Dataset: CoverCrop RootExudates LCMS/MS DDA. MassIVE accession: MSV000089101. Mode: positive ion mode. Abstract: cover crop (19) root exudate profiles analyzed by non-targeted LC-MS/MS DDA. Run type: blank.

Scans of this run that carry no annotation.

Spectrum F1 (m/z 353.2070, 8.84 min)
m=109.105;h=95
m=137.977;h=41
m=138.064;h=42
m=145.109;h=44
m=170.117;h=47
m=188.136;h=100
m=226.142;h=47
m=237.163;h=56
m=241.168;h=43
m=244.159;h=52
m=271.154;h=45
m=307.194;h=43
m=312.192;h=83
m=313.176;h=52

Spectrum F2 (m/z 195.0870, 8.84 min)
m=72.938;h=6
m=113.965;h=3
m=121.029;h=3
m=153.067;h=4
m=153.074;h=4
m=155.081;h=3
m=165.064;h=30
m=165.073;h=100
m=166.068;h=6
m=166.079;h=15
m=167.087;h=8
m=179.089;h=18
m=180.097;h=32
m=181.097;h=6

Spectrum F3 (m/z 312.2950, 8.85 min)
m=88.078;h=100
m=90.059;h=28
m=91.057;h=19
m=105.041;h=19
m=116.054;h=20
m=141.980;h=16
m=160.090;h=18
m=169.103;h=20
m=184.061;h=15
m=226.161;h=24
m=241.178;h=18
m=271.176;h=18
m=272.168;h=50
m=272.202;h=28

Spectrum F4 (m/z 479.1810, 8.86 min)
m=88.036;h=31
m=112.114;h=45
m=244.169;h=30
m=301.107;h=31
m=335.220;h=35
m=345.139;h=30
m=371.139;h=30
m=380.148;h=100
m=381.154;h=60
m=381.169;h=70
m=419.180;h=44
m=421.185;h=36
m=434.274;h=32
m=451.255;h=41

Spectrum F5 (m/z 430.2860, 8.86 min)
m=95.048;h=35
m=135.078;h=28
m=140.073;h=59
m=150.060;h=29
m=158.083;h=100
m=176.093;h=33
m=219.098;h=37
m=259.169;h=44
m=273.157;h=83
m=333.176;h=30
m=334.173;h=33
m=379.148;h=39
m=389.070;h=35
m=389.135;h=62

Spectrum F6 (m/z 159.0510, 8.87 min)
m=91.053;h=18
m=91.061;h=5
m=115.053;h=100
m=115.060;h=30
m=116.060;h=24
m=116.067;h=10
m=128.062;h=5
m=128.070;h=5
m=129.072;h=4
m=131.084;h=10
m=141.065;h=8
m=141.071;h=21
m=144.058;h=31
m=145.059;h=4

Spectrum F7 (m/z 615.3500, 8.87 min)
m=135.115;h=29
m=236.176;h=22
m=278.115;h=32
m=312.117;h=23
m=312.151;h=39
m=415.260;h=26
m=431.279;h=26
m=445.354;h=27
m=458.261;h=43
m=487.284;h=28
m=501.386;h=30
m=568.192;h=26
m=597.398;h=39
m=615.345;h=100

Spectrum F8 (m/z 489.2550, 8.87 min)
m=179.090;h=73
m=238.221;h=45
m=272.187;h=68
m=285.179;h=54
m=314.187;h=73
m=347.176;h=100
m=350.236;h=46
m=389.263;h=45
m=407.180;h=46
m=408.131;h=96
m=422.185;h=70
m=425.225;h=66
m=471.273;h=68
m=481.301;h=68

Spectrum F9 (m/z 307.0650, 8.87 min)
m=69.075;h=53
m=84.958;h=32
m=94.066;h=28
m=105.035;h=100
m=140.149;h=31
m=163.084;h=96
m=168.111;h=37
m=173.111;h=75
m=187.151;h=41
m=195.104;h=32
m=221.113;h=60
m=224.142;h=47
m=270.108;h=39
m=280.123;h=33

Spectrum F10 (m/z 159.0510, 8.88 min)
m=91.057;h=25
m=115.056;h=100
m=116.060;h=16
m=116.067;h=6
m=128.061;h=6
m=129.068;h=5
m=129.076;h=8
m=139.064;h=4
m=141.070;h=20
m=141.078;h=9
m=144.058;h=39
m=144.065;h=15
m=145.060;h=6
m=145.068;h=4

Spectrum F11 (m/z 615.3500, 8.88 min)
m=97.067;h=100
m=259.071;h=62
m=321.181;h=66
m=341.809;h=53
m=343.237;h=50
m=417.266;h=44
m=438.196;h=59
m=481.294;h=53
m=484.300;h=65
m=529.285;h=57
m=531.202;h=49
m=554.345;h=53
m=575.334;h=62
m=575.993;h=54

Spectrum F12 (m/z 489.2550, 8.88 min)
m=219.146;h=64
m=247.183;h=62
m=259.147;h=64
m=276.139;h=100
m=281.217;h=58
m=291.158;h=55
m=344.233;h=55
m=367.120;h=55
m=408.140;h=79
m=415.306;h=85
m=429.273;h=55
m=431.235;h=100
m=431.330;h=66
m=453.236;h=66

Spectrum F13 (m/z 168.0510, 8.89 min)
m=77.037;h=3
m=101.041;h=3
m=126.048;h=10
m=127.055;h=100
m=128.055;h=3
m=128.063;h=6
m=154.072;h=2

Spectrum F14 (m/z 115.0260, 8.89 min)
m=61.005;h=5
m=62.016;h=15
m=75.008;h=5
m=89.036;h=57
m=89.042;h=100

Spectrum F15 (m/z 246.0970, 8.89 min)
m=77.049;h=5
m=115.055;h=6
m=122.102;h=4
m=124.086;h=10
m=124.093;h=14
m=128.068;h=9
m=144.088;h=5
m=147.120;h=4
m=148.089;h=4
m=206.103;h=4
m=217.111;h=4
m=231.107;h=100
m=232.119;h=4
m=244.107;h=4

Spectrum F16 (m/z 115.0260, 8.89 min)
m=53.019;h=31
m=63.023;h=15
m=63.029;h=9
m=73.009;h=11
m=73.013;h=16
m=89.037;h=76
m=89.042;h=100
m=90.044;h=10
m=91.012;h=12
m=91.018;h=15
m=113.036;h=10

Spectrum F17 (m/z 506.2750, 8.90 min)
m=263.166;h=23
m=291.159;h=100
m=291.173;h=23
m=305.176;h=12
m=319.153;h=59
m=319.169;h=16
m=320.165;h=12
m=323.189;h=18
m=333.174;h=13
m=351.175;h=36
m=351.190;h=72
m=352.181;h=17
m=383.208;h=18
m=397.227;h=16

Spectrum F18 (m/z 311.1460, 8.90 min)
m=115.051;h=15
m=131.086;h=100
m=141.072;h=19
m=150.138;h=14
m=159.080;h=82
m=159.087;h=75
m=210.128;h=15
m=211.135;h=17
m=223.134;h=18
m=245.140;h=22
m=269.232;h=14
m=270.197;h=13
m=283.153;h=74
m=284.154;h=25

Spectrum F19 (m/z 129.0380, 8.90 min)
m=78.047;h=21
m=80.944;h=23
m=89.041;h=19
m=102.043;h=24
m=103.041;h=28
m=103.048;h=82
m=111.973;h=17
m=114.037;h=24
m=115.057;h=34
m=121.969;h=19
m=126.045;h=34
m=127.050;h=52
m=127.055;h=100
m=127.064;h=41

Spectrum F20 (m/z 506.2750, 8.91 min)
m=203.145;h=9
m=260.147;h=7
m=263.169;h=7
m=291.162;h=91
m=305.170;h=10
m=305.180;h=9
m=319.153;h=55
m=323.186;h=20
m=337.201;h=13
m=351.182;h=100
m=352.185;h=26
m=365.189;h=7
m=383.212;h=13
m=429.258;h=8

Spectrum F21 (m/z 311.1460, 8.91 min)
m=113.055;h=24
m=113.066;h=39
m=131.088;h=55
m=159.082;h=100
m=160.082;h=26
m=223.136;h=61
m=243.126;h=27
m=270.200;h=31
m=270.305;h=25
m=270.319;h=59
m=270.337;h=22
m=271.097;h=80
m=283.153;h=94
m=293.214;h=31

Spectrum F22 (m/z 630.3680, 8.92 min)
m=226.055;h=31
m=274.222;h=27
m=304.778;h=43
m=368.764;h=34
m=373.134;h=58
m=415.150;h=25
m=497.248;h=26
m=508.234;h=38
m=532.340;h=35
m=563.279;h=35
m=566.877;h=100
m=585.823;h=78
m=601.883;h=60
m=612.325;h=43

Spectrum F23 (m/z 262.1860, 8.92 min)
m=84.050;h=97
m=105.070;h=28
m=106.077;h=50
m=107.085;h=45
m=119.088;h=100
m=133.105;h=92
m=135.114;h=63
m=157.102;h=35
m=161.139;h=30
m=165.093;h=59
m=180.110;h=40
m=226.872;h=35
m=245.119;h=32
m=247.136;h=58

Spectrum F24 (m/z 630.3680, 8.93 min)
m=135.082;h=68
m=140.072;h=71
m=252.165;h=59
m=291.153;h=61
m=313.168;h=79
m=343.070;h=91
m=386.261;h=55
m=479.108;h=64
m=519.211;h=57
m=544.226;h=100
m=589.812;h=59
m=595.356;h=91
m=597.609;h=66
m=599.272;h=57

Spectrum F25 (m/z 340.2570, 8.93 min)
m=136.128;h=38
m=171.065;h=37
m=179.113;h=40
m=202.122;h=61
m=217.138;h=100
m=225.135;h=38
m=227.110;h=48
m=261.147;h=29
m=263.076;h=32
m=276.182;h=34
m=279.077;h=30
m=279.100;h=35
m=279.173;h=37
m=299.216;h=51

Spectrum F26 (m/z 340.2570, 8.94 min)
m=112.115;h=51
m=121.030;h=39
m=147.034;h=70
m=161.057;h=51
m=256.193;h=41
m=269.151;h=100
m=280.260;h=51
m=295.110;h=51
m=298.134;h=89
m=299.031;h=47
m=301.078;h=70
m=305.030;h=51
m=305.129;h=43
m=305.202;h=59

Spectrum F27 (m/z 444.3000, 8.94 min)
m=121.103;h=18
m=124.129;h=28
m=142.087;h=30
m=154.086;h=29
m=154.096;h=22
m=172.096;h=100
m=172.111;h=19
m=189.139;h=30
m=301.162;h=26
m=303.170;h=29
m=317.129;h=17
m=400.265;h=28
m=426.312;h=18
m=426.327;h=22

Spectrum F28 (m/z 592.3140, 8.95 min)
m=238.176;h=5
m=259.160;h=6
m=359.181;h=11
m=387.189;h=15
m=419.207;h=38
m=420.210;h=16
m=424.252;h=7
m=451.232;h=100
m=451.254;h=14
m=452.244;h=11
m=455.254;h=14
m=483.260;h=11
m=543.286;h=8
m=592.321;h=11

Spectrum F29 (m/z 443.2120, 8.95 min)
m=137.059;h=76
m=154.081;h=61
m=154.087;h=100
m=154.103;h=55
m=167.109;h=81
m=263.152;h=86
m=315.109;h=67
m=317.130;h=50
m=331.238;h=47
m=385.154;h=92
m=387.203;h=58
m=422.150;h=63
m=426.266;h=53
m=426.308;h=59

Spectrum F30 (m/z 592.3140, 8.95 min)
m=135.085;h=15
m=239.134;h=14
m=374.205;h=11
m=387.189;h=11
m=391.213;h=47
m=419.204;h=39
m=420.202;h=19
m=423.237;h=13
m=451.220;h=45
m=451.237;h=100
m=452.242;h=17
m=483.254;h=11
m=543.285;h=18
m=592.310;h=19
